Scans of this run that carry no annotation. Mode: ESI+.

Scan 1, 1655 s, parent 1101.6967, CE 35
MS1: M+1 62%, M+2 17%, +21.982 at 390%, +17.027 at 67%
<pre>
665.250 <100>,
1043.412 <32>,
666.265 <31>,
1083.599 <26>,
647.308 <19>,
485.289 <14>,
892.351 <13>,
486.275 <12>,
1084.748 <12>,
607.322 <11>,
1044.478 <9>,
648.335 <8>,
632.331 <7>,
339.277 <6>,
834.326 <6>,
504.237 <5>,
891.458 <5>
</pre>

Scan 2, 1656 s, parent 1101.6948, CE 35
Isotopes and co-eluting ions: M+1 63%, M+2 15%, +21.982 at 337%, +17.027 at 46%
<pre>
665.210 <100>,
1043.424 <37>,
1083.576 <27>,
666.147 <25>,
647.263 <24>,
485.345 <15>,
892.393 <15>,
1084.576 <13>,
1044.404 <9>,
607.256 <8>,
648.343 <6>,
339.170 <6>,
486.312 <5>,
891.253 <5>,
504.247 <5>,
988.479 <4>,
893.467 <4>
</pre>

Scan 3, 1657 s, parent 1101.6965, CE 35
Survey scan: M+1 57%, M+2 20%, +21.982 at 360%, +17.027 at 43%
<pre>
665.238 <100>,
1043.397 <30>,
666.316 <20>,
1083.488 <19>,
647.245 <18>,
892.358 <13>,
607.358 <11>,
485.303 <10>,
486.228 <10>,
1084.548 <9>,
1044.632 <6>,
339.120 <6>,
648.418 <6>,
891.281 <5>,
834.357 <4>
</pre>

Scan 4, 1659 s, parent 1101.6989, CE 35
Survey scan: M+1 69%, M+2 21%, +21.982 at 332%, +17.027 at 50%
<pre>
665.275 <100>,
1043.451 <36>,
666.358 <28>,
1083.528 <23>,
647.267 <19>,
485.304 <19>,
892.379 <18>,
1084.701 <13>,
486.254 <11>,
607.367 <10>,
1044.433 <9>,
648.279 <9>,
891.400 <6>,
859.304 <5>,
632.303 <4>,
504.227 <4>
</pre>

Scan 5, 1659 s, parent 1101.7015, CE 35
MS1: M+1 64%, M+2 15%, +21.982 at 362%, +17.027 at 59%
<pre>
665.290 <100>,
1043.462 <33>,
666.352 <28>,
1083.519 <25>,
647.277 <20>,
892.376 <15>,
485.216 <15>,
1084.637 <15>,
607.306 <11>,
1044.470 <10>,
486.117 <9>,
648.366 <8>,
339.250 <7>,
893.478 <5>,
504.320 <5>,
891.419 <4>
</pre>

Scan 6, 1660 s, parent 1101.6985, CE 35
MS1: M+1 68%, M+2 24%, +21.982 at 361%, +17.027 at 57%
<pre>
665.281 <100>,
1043.407 <33>,
647.291 <25>,
1083.533 <24>,
666.334 <23>,
892.327 <13>,
1084.655 <12>,
485.378 <11>,
607.301 <10>,
486.281 <10>,
1044.448 <7>,
648.322 <6>,
339.245 <5>,
834.308 <5>,
632.282 <5>,
891.437 <5>,
536.214 <4>
</pre>

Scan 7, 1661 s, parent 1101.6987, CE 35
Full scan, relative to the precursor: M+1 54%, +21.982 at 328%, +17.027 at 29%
<pre>
665.247 <100>,
1043.440 <36>,
666.374 <27>,
647.273 <25>,
1083.634 <22>,
892.359 <14>,
607.273 <10>,
1044.455 <10>,
1084.716 <10>,
485.256 <10>,
486.181 <9>,
648.321 <7>,
339.194 <6>,
859.447 <5>,
504.260 <5>,
632.382 <4>
</pre>

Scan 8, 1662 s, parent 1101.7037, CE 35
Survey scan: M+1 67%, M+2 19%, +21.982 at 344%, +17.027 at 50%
<pre>
665.295 <100>,
1043.417 <34>,
666.293 <29>,
1083.557 <21>,
647.239 <21>,
892.400 <15>,
485.158 <15>,
1084.648 <13>,
607.169 <9>,
1044.381 <9>,
486.240 <8>,
891.737 <8>,
632.288 <6>,
648.240 <6>,
504.270 <4>
</pre>

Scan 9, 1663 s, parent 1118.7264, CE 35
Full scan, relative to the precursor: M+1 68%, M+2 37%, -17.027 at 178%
<pre>
1101.556 <100>,
610.426 <47>,
609.329 <37>,
978.059 <26>,
1098.251 <23>,
1100.596 <15>,
1096.229 <14>,
1090.135 <12>,
810.751 <11>,
1097.179 <11>,
611.409 <8>,
1099.385 <8>,
1086.069 <7>,
1079.265 <6>,
761.018 <6>,
1055.749 <6>,
1081.033 <6>,
612.302 <6>,
1075.425 <5>,
1047.730 <5>,
1073.458 <5>,
989.544 <5>
</pre>

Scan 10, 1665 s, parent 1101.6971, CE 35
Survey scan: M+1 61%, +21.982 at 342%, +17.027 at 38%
<pre>
665.229 <100>,
1043.327 <29>,
647.251 <26>,
666.299 <21>,
1083.518 <17>,
892.296 <14>,
486.286 <12>,
1084.671 <12>,
485.251 <11>,
607.253 <9>,
1044.472 <9>,
648.268 <7>,
339.222 <6>,
971.412 <5>,
391.299 <4>,
859.315 <4>,
834.474 <4>
</pre>

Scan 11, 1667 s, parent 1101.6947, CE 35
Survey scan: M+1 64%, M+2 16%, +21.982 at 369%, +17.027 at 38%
<pre>
665.232 <100>,
1043.424 <32>,
1083.540 <23>,
666.261 <22>,
647.290 <20>,
892.348 <15>,
607.227 <13>,
485.282 <13>,
1084.677 <11>,
486.212 <10>,
648.405 <7>,
339.166 <7>,
1044.448 <6>,
891.387 <5>,
632.250 <5>,
745.346 <5>,
834.376 <5>,
504.295 <5>
</pre>

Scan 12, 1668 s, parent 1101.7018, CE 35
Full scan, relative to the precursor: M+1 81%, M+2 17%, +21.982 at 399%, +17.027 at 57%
<pre>
665.237 <100>,
1043.370 <40>,
1083.540 <25>,
666.355 <24>,
647.241 <20>,
485.327 <13>,
892.428 <13>,
607.254 <11>,
1084.579 <11>,
486.317 <10>,
1044.532 <7>,
648.371 <6>,
339.258 <6>,
891.294 <6>,
536.228 <5>,
632.253 <5>,
504.358 <5>
</pre>

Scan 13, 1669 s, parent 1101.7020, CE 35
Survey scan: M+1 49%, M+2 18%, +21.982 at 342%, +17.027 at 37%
<pre>
665.305 <100>,
1043.425 <33>,
666.391 <27>,
1083.586 <21>,
647.244 <18>,
1084.718 <11>,
485.272 <11>,
892.464 <10>,
486.242 <9>,
607.187 <8>,
1044.457 <7>,
648.272 <7>,
504.380 <5>,
891.539 <5>
</pre>

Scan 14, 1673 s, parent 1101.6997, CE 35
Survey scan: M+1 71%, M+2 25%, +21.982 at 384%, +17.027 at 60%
<pre>
665.285 <100>,
1043.408 <28>,
666.339 <22>,
1083.636 <21>,
647.239 <20>,
892.339 <14>,
485.251 <11>,
1084.687 <11>,
486.213 <10>,
648.213 <8>,
1044.394 <7>,
607.302 <7>,
339.124 <5>,
970.405 <5>,
834.415 <4>
</pre>

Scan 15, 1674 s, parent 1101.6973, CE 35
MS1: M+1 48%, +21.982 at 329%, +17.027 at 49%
<pre>
665.244 <100>,
1043.448 <42>,
666.230 <30>,
1083.556 <27>,
647.260 <19>,
1084.694 <15>,
892.354 <13>,
485.269 <12>,
1044.534 <11>,
607.341 <10>,
486.330 <8>,
648.264 <8>,
859.494 <8>,
339.145 <6>,
834.489 <5>,
514.186 <5>,
632.357 <4>,
504.358 <4>
</pre>

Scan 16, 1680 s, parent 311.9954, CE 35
<pre>
284.062 <100>,
246.034 <95>,
269.968 <56>,
281.970 <47>,
247.072 <45>,
283.045 <36>,
248.053 <33>,
204.009 <30>,
268.975 <21>,
267.913 <21>,
243.980 <18>,
176.997 <14>,
245.015 <13>,
284.997 <11>,
211.202 <11>,
210.103 <11>,
206.069 <11>,
249.142 <10>,
209.078 <8>,
271.066 <8>,
205.017 <8>,
202.063 <6>
</pre>

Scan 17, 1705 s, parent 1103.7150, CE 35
<pre>
665.268 <100>,
666.290 <41>,
1043.351 <35>,
1083.543 <19>,
1044.353 <18>,
647.222 <17>,
485.237 <12>,
892.417 <11>,
1084.511 <10>,
667.382 <9>,
486.310 <9>,
648.281 <8>,
607.233 <8>,
891.610 <6>,
1085.461 <6>,
893.432 <6>,
1045.412 <6>,
339.235 <6>,
745.217 <6>,
834.353 <4>
</pre>

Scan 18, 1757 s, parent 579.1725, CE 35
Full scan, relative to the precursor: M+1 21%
<pre>
432.974 <100>,
287.144 <6>
</pre>

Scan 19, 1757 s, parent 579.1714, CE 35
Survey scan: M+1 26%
<pre>
432.993 <100>,
287.031 <6>
</pre>

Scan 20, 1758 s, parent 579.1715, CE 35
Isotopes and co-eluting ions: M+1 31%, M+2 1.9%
<pre>
432.994 <100>,
287.041 <6>
</pre>

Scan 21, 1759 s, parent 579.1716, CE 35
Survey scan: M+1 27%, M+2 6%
<pre>
432.993 <100>,
287.142 <7>
</pre>

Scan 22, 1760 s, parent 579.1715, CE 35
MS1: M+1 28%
<pre>
432.954 <100>,
287.070 <6>
</pre>

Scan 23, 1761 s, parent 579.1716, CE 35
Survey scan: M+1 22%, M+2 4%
<pre>
432.986 <100>,
287.130 <6>
</pre>

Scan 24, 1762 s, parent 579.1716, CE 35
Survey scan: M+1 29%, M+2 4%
<pre>
433.034 <100>,
287.122 <6>
</pre>

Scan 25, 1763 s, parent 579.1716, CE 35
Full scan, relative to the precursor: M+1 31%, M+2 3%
<pre>
432.994 <100>,
287.151 <6>
</pre>

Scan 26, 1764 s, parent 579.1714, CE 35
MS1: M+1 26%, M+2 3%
<pre>
432.973 <100>,
287.065 <6>
</pre>

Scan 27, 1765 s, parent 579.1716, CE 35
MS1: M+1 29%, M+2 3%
<pre>
432.950 <100>,
287.081 <6>
</pre>

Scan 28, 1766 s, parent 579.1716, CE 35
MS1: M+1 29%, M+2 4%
<pre>
433.039 <100>,
287.101 <6>
</pre>

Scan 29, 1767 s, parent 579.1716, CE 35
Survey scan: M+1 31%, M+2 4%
<pre>
432.960 <100>,
287.028 <7>
</pre>

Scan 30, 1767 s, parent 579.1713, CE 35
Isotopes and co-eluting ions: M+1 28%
<pre>
433.011 <100>,
287.138 <6>
</pre>

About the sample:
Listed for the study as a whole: Arabidopsis thaliana, blank sample
Mass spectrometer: LTQ-FT (Thermo Fisher Scientific)
Run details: organism: Arabidopsis thaliana; ecotype: Col-0; tissue: leaf
Title: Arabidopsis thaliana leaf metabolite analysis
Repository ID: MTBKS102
